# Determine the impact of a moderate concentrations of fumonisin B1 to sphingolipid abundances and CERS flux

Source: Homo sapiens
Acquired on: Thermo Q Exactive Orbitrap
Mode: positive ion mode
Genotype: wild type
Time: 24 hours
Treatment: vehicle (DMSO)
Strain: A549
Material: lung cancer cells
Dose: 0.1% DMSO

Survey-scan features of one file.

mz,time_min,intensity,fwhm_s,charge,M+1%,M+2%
270.797,1.55,4.2e5,13,-,-,-
518.804,1.55,4.2e5,16,-,-,-
634.722,1.55,2.5e5,13,-,-,-
496.757,1.55,2.5e5,15,-,-,-
241.068,1.55,2.4e5,20,-,-,-
232.935,1.55,2.2e5,22,-,-,-
636.719,1.55,1.9e5,14,-,-,-
602.805,1.55,1.8e5,18,-,-,-
291.983,1.55,1.7e5,15,-,-,-
287.939,1.55,1.7e5,16,-,-,-
428.859,1.55,1.6e5,16,-,-,-
424.821,1.55,1.6e5,18,-,-,-
356.795,1.55,1.5e5,15,-,-,-
584.833,1.56,7.0e5,20,1,11,55
618.748,1.56,4.8e5,16,-,-,-
494.760,1.56,3.5e5,14,-,-,-
320.884,1.56,3.4e5,19,-,-,-
644.789,1.56,3.3e5,18,-,-,-
414.754,1.56,2.5e5,12,-,-,-
726.792,1.56,2.1e5,20,-,-,-
520.801,1.56,2.0e5,14,-,-,-
401.913,1.56,2.0e5,17,-,-,-
230.938,1.57,6.7e5,24,-,-,-
504.827,1.57,4.6e5,19,-,-,-
542.849,1.57,3.6e5,22,-,-,-
576.763,1.57,3.2e5,16,-,-,-
660.763,1.57,1.9e5,15,-,-,-
462.843,1.57,1.8e5,21,-,-,-
698.754,1.57,1.8e5,13,-,-,-
656.769,1.57,1.6e5,16,-,-,-
241.177,1.57,1.6e5,21,-,-,-
524.878,1.57,9.4e5,23,1,11,97
294.842,1.57,3.5e5,15,-,-,-
724.795,1.57,3.5e5,20,-,-,-
264.014,1.57,3.4e5,35,-,-,-
658.766,1.57,2.0e5,20,-,-,-
574.766,1.57,1.8e5,15,-,-,-
309.948,1.57,1.7e5,21,-,-,-
716.725,1.57,1.6e5,17,-,-,-
380.840,1.57,1.6e5,13,-,-,-
